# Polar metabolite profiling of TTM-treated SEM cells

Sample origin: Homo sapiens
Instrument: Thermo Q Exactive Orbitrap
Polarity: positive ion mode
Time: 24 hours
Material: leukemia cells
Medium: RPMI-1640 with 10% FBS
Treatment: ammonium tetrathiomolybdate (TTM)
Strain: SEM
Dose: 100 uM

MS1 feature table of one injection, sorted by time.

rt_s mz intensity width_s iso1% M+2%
532 323.096 3.4e5 20 - -
532 333.066 2.8e5 32 - -
532 258.055 2.5e5 24 - -
532 354.140 2.4e5 51 - -
532 269.066 2.0e5 29 - -
532 368.156 2.0e5 8 - -
532 482.152 1.9e5 17 - -
532 464.141 1.8e5 9 - -
532 454.157 1.7e5 14 - -
532 363.104 1.6e5 12 - -
532 357.064 1.2e5 10 - -
533 293.011 2.6e5 25 - -
533 253.082 2.4e5 29 - -
533 378.140 1.7e5 47 - -
534 367.135 3.7e5 22 - -
536 317.049 4.0e5 33 - -
536 333.023 2.5e5 40 - -
536 158.082 1.6e5 9 - -
537 213.051 4.2e5 14 - -
537 270.109 4.1e5 28 - -
537 444.115 3.9e5 17 - -
537 332.563 3.2e5 18 - -
537 138.092 2.8e5 613 - -
537 470.152 2.6e5 30 - -
537 353.119 1.6e5 9 - -
537 210.101 1.5e5 23 - -
537 409.147 1.5e5 7 - -
537 215.103 1.4e5 10 - -
537 128.144 1.4e5 28 - -
537 158.045 1.3e5 6 - -
537 171.049 1.2e5 25 - -
538 276.120 1.3e5 15 - -
538 301.115 1.2e5 12 - -
539 373.075 5.9e5 36 - -
539 147.070 3.4e5 7 - -
539 130.045 3.1e5 5 - -
539 414.125 2.5e5 44 - -
539 110.027 1.9e5 10 - -
539 273.081 1.6e5 14 - -
539 686.099 1.3e5 9 - -
539 79.021 1.3e5 24 - -
539 401.120 1.3e5 13 - -
540 303.091 1.9e5 14 - -
540 458.103 1.9e5 10 - -
540 195.029 1.2e5 8 - -
541 123.056 7.1e5 24 - -
541 183.041 5.8e5 13 - -
541 187.072 4.2e5 24 - -
541 344.076 3.8e5 12 - -
541 243.062 1.8e5 38 - -
541 224.067 1.6e5 7 - -
541 480.084 1.3e5 13 - -
541 109.102 1.2e5 9 - -
543 101.071 9.1e5 22 - -
543 315.072 7.0e5 25 - -
543 368.120 5.8e5 27 - -
543 148.074 5.2e5 16 - -
543 370.135 4.4e5 32 - -
543 396.151 4.3e5 25 - -
543 148.004 4.1e5 15 - -
543 366.059 3.3e5 12 - -
543 153.030 3.3e5 13 - -
543 398.167 2.8e5 17 - -
543 191.165 2.0e5 596 - -
543 108.012 1.9e5 8 - -
543 131.047 1.8e5 17 - -
543 73.076 1.7e5 23 - -
543 169.986 1.5e5 21 - -
543 313.144 1.5e5 16 - -
543 607.162 1.3e5 5 - -
543 143.082 1.2e5 28 - -
544 205.130 6.7e5 16 - -
544 295.114 3.0e5 16 - -
544 231.062 2.5e5 20 - -
544 171.041 2.0e5 16 - -
544 167.049 1.9e5 12 - -
544 389.049 1.7e5 22 - -
545 147.071 5.7e5 10 - -
545 130.045 4.6e5 14 - -
545 155.107 1.4e5 12 - -
546 169.059 4.3e5 17 - -
546 147.085 1.7e5 16 - -
546 130.057 1.5e5 12 - -
546 434.130 1.4e5 23 - -
546 193.061 1.4e5 18 - -
546 294.055 1.1e5 9 - -
547 502.067 1.5e5 18 - -
547 225.054 1.5e5 7 - -
548 147.071 3.3e5 15 - -
548 173.093 1.4e5 13 - -
549 473.121 5.4e5 12 28 -
549 238.072 1.6e5 21 - -
549 341.219 1.0e5 8 - -
549 190.050 1.0e5 9 - -
549 248.036 9.8e4 8 - -
551 316.103 8.4e5 17 - -
551 87.056 4.5e5 12 - -
551 116.035 3.6e5 13 - -
551 147.072 2.3e5 12 - -
551 191.075 2.2e5 17 - -
